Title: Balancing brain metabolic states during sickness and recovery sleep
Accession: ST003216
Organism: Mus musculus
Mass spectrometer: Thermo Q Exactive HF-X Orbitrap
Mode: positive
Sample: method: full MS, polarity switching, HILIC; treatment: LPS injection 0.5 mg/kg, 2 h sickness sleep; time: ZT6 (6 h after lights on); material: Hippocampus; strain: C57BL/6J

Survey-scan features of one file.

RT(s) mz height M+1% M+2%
547 84.044 2.1e8 - -
547 102.055 3.5e7 5 22
549 212.095 6.4e7 - -
550 104.070 1.0e9 0 -
550 86.060 1.6e8 4 -
550 87.044 1.4e8 4 -
550 105.074 5.0e7 2 -
550 69.033 1.7e7 4 -
551 86.060 1.5e8 4 -
551 176.103 1.0e7 - -
553 87.044 1.2e8 5 -
554 104.070 9.4e8 0 -
554 86.060 1.4e8 - -
555 146.117 5.5e7 7 -
555 158.154 3.9e7 9 -
555 367.139 2.2e7 8 -
555 88.039 1.1e7 - -
556 184.073 9.4e8 0 1
556 134.045 1.2e8 - -
558 106.050 3.7e7 - -
558 116.034 1.6e7 6 -
558 262.050 8.7e6 - -
559 88.039 7.6e7 - -
560 176.055 1.2e9 0 1
560 158.045 2.2e8 6 1
560 216.063 8.8e7 4 1
560 177.058 8.0e7 2 1
560 180.069 8.0e6 - -
561 134.045 5.1e8 5 1
561 106.050 8.0e7 2 -
561 227.114 5.4e7 11 -
561 309.092 2.5e7 10 2
561 116.034 1.9e7 6 -
561 281.097 1.4e7 9 -
561 74.024 1.1e7 3 -
561 431.118 6.8e6 14 -
563 76.039 1.3e7 - -
564 198.037 1.3e7 - -
564 176.037 6.3e6 - -
565 135.048 2.1e7 - -
568 118.061 3.3e7 3 -
569 176.103 8.2e6 - -
570 118.061 2.9e7 3 -
570 98.984 8.2e6 - -
571 173.021 1.3e7 3 -
574 176.103 2.7e7 6 1
574 489.114 2.5e7 14 2
575 276.119 2.4e7 9 1
575 325.043 1.8e7 9 2
575 245.061 8.3e6 2 -
577 110.071 1.7e7 - -
578 104.070 1.4e7 - -
580 110.071 2.7e7 5 -
580 560.078 2.3e7 16 4
580 118.086 6.6e6 - -
582 241.129 1.1e8 11 -
582 165.088 1.7e7 - -
582 104.070 1.3e7 - -
582 223.119 6.5e6 9 -
586 212.043 1.5e7 4 -
588 232.129 2.2e7 9 -
591 428.036 5.9e7 10 2
592 142.026 2.4e7 - -
592 349.054 1.1e7 10 2
592 137.046 9.7e6 5 -
593 399.144 1.6e7 15 4
594 165.088 1.8e7 - -
595 212.095 9.7e7 8 -
595 104.070 1.1e7 - -
596 142.026 7.8e7 2 1
596 283.045 1.7e7 5 2
600 114.091 9.0e6 - -
602 142.026 5.4e7 - -
603 98.984 2.0e7 - -
603 196.961 8.2e6 - -
603 324.059 7.2e6 - -
605 198.097 3.8e7 6 1
605 279.047 2.6e7 6 2
605 416.860 6.9e6 - -
607 149.023 7.7e6 - -
609 233.113 1.1e7 8 -
610 233.149 1.1e7 - -
610 104.071 1.0e7 - -
613 233.149 1.6e7 9 1
615 447.067 1.1e7 11 2
615 324.059 7.4e6 9 2
618 223.074 9.5e6 6 4
620 104.071 8.1e6 - -
625 104.070 8.2e6 - -
627 114.091 8.4e6 - -
628 405.009 7.8e6 10 3
631 152.057 7.4e6 6 -
632 431.102 8.4e6 10 8
633 364.065 3.3e7 11 1
633 104.071 9.1e6 - -
636 114.091 9.0e6 - -
639 104.071 8.2e6 - -
641 277.103 1.5e7 9 1
641 104.071 8.2e6 - -
641 118.086 6.3e6 - -
642 261.037 7.4e6 5 2
645 327.079 7.6e6 - -
647 305.097 7.7e7 12 1
647 148.060 2.1e7 4 -
647 130.050 1.0e7 - -
647 114.091 9.6e6 - -
649 98.984 8.4e6 - -
651 176.971 1.1e9 0 1
651 158.961 3.3e7 1 -
651 199.987 1.6e7 - -
651 177.974 1.2e7 - -
651 280.993 9.2e6 10 14
653 352.935 6.3e8 2 2
653 193.998 4.5e8 1 1
653 528.899 8.7e7 4 3
653 217.998 5.3e7 3 1
653 704.862 2.1e7 6 6
653 369.961 1.0e7 - -
653 880.826 8.0e6 7 7
654 176.990 7.5e6 - -
656 307.083 1.1e7 21 -
656 176.967 6.8e6 - -
658 114.091 9.6e6 - -
669 114.091 1.0e7 - -
669 149.023 8.1e6 - -
673 104.107 5.4e7 3 -
676 104.107 1.7e8 6 -
678 104.107 3.0e8 4 -
680 104.107 2.4e8 7 -
682 104.107 2.3e8 7 -
683 104.107 2.0e8 9 -
683 149.023 8.5e6 - -
686 210.061 1.5e7 5 -
686 114.091 1.0e7 - -
692 217.998 1.2e7 - -
703 464.081 6.8e6 13 3
705 114.091 9.9e6 - -
707 104.070 6.3e6 - -
712 114.091 9.9e6 - -
724 193.998 7.2e7 - -
724 114.091 1.0e7 - -
724 118.086 7.7e6 - -
732 114.091 1.0e7 - -
734 189.160 3.1e7 10 1
734 114.091 1.0e7 - -
742 114.091 9.9e6 - -
746 118.086 6.6e6 - -
753 114.091 1.0e7 - -
753 217.998 8.0e6 - -
754 118.086 7.7e6 - -
763 114.091 9.6e6 - -
772 246.181 1.2e7 10 -
772 114.091 1.0e7 - -
772 217.998 7.4e6 - -
773 161.128 1.1e7 8 -
780 149.023 8.7e6 - -
782 114.091 1.1e7 - -
782 118.086 7.4e6 - -
782 104.071 7.3e6 - -
782 217.998 6.9e6 - -
789 176.971 1.3e8 - -
800 118.086 6.7e6 - -
804 114.091 9.8e6 - -
807 118.086 6.9e6 - -
808 212.095 6.1e7 - -
809 147.113 1.5e7 6 -
822 114.091 1.0e7 - -
823 257.932 9.5e6 - -
826 114.091 9.8e6 - -
826 118.086 7.4e6 - -
826 217.998 6.9e6 - -
831 337.899 9.4e6 - -
836 175.119 4.1e7 6 -
838 185.127 2.7e7 1 1
854 114.091 1.1e7 - -
860 114.091 9.3e6 - -
871 212.095 5.6e7 - -
872 114.091 9.6e6 - -
879 114.091 9.2e6 - -
879 118.086 6.6e6 - -
887 114.091 9.3e6 - -
889 118.086 6.6e6 - -
890 212.095 5.4e7 - -
891 176.971 1.1e8 - -
907 114.091 8.8e6 - -
909 118.086 6.5e6 - -
913 114.091 9.3e6 - -
921 176.971 1.1e8 - -
921 118.086 6.8e6 - -
926 114.091 9.0e6 - -
930 118.086 7.0e6 - -
933 114.091 9.0e6 - -
935 212.095 5.7e7 - -
944 374.917 8.5e6 2 2
945 198.953 2.3e7 1 1
946 396.899 6.2e6 2 2
948 128.953 6.4e6 - -
949 220.935 1.1e7 - -
949 114.091 8.6e6 - -
950 242.917 8.2e6 - -
950 264.899 6.3e6 - -
951 128.953 2.4e7 - -
957 128.953 1.4e8 1 1
958 198.953 2.0e7 - -
958 220.935 1.2e7 - -
958 114.091 8.6e6 - -
958 242.917 8.3e6 - -
959 274.910 1.6e7 2 1
960 168.946 2.5e7 1 1
960 234.918 2.1e7 2 1
960 340.882 8.9e6 3 2
962 128.953 1.4e8 - -
968 144.927 2.8e7 1 7
968 78.956 9.2e6 - -
969 94.930 1.3e7 - -
970 176.875 1.7e7 - -
971 94.929 4.1e7 - -
971 160.901 2.8e7 1 14
971 214.927 1.1e7 - -
971 78.956 9.3e6 - -
971 250.051 8.6e6 - -
973 94.929 5.1e7 - -
975 176.875 8.2e7 1 22
975 94.929 6.8e7 - -
976 214.927 1.2e7 - -
976 96.928 1.2e7 - -
976 138.919 7.6e6 - -
977 94.930 6.6e7 - -
978 252.883 8.8e6 - -
978 314.787 7.5e6 2 35
979 250.051 9.8e6 6 5
984 176.971 3.5e7 - -
989 252.883 7.2e6 - -
993 214.927 1.3e7 - -
1010 198.953 9.9e6 - -
1021 118.086 6.5e6 - -
1029 114.091 7.9e6 - -
1039 114.091 8.0e6 - -
1060 114.091 7.9e6 - -
1061 352.935 4.5e7 - -
1068 118.086 6.4e6 - -
1075 212.095 6.0e7 - -
1075 114.091 8.0e6 - -
1079 176.971 8.4e7 - -
1091 193.998 3.4e7 - -
1095 528.898 8.0e6 - -
1096 114.091 7.9e6 - -
1104 114.091 7.6e6 - -
1109 212.095 6.1e7 8 4
1109 118.086 6.2e6 - -
1126 114.091 8.1e6 - -
1155 276.196 7.7e6 16 -
1156 149.023 1.2e7 - -
1157 516.425 8.0e6 31 5
1159 338.341 1.0e7 22 3
1159 114.091 8.8e6 - -
1162 114.091 8.0e6 - -
1193 114.091 7.5e6 - -
1216 114.091 7.4e6 - -
1219 114.091 8.5e6 - -
1238 128.107 6.9e6 - -
1247 114.091 8.4e6 - -
1252 128.107 7.7e6 - -
1256 114.091 7.8e6 - -
1265 114.091 8.4e6 - -
1269 114.091 8.3e6 - -
1275 124.087 7.6e6 - -
1279 128.107 7.6e6 - -
1285 114.091 9.2e6 - -
1285 124.087 9.2e6 - -
1285 128.107 8.3e6 - -
1298 114.091 8.5e6 - -
1298 128.107 7.6e6 - -
1314 124.087 7.5e6 - -
1316 114.091 9.0e6 - -
1317 128.107 7.6e6 - -
1340 128.107 7.0e6 - -
1342 149.023 6.4e6 - -
1349 128.107 7.1e6 - -
1354 114.091 9.0e6 - -
1363 114.091 9.0e6 - -
1370 114.091 9.2e6 - -
1374 114.091 9.0e6 - -
1375 128.107 7.7e6 - -
1388 124.087 7.7e6 - -
1397 114.091 8.7e6 - -
1404 128.107 7.5e6 - -
1408 114.091 9.0e6 - -
1411 124.087 8.5e6 - -
1418 114.091 8.9e6 - -
1418 128.107 7.3e6 - -
1425 124.087 8.1e6 - -
1435 114.091 8.9e6 - -
1440 128.107 7.2e6 - -
1451 124.087 7.7e6 - -
1462 114.091 8.7e6 - -
1464 128.107 7.5e6 - -
1468 114.091 8.3e6 - -
1484 128.107 6.7e6 - -
1495 124.087 9.5e6 - -
1509 114.091 8.8e6 - -
1524 128.107 7.4e6 - -
1533 112.087 6.3e6 - -
1535 124.087 9.1e6 - -
1544 114.091 8.7e6 - -
1544 98.071 8.5e6 - -
1545 128.107 8.0e6 - -
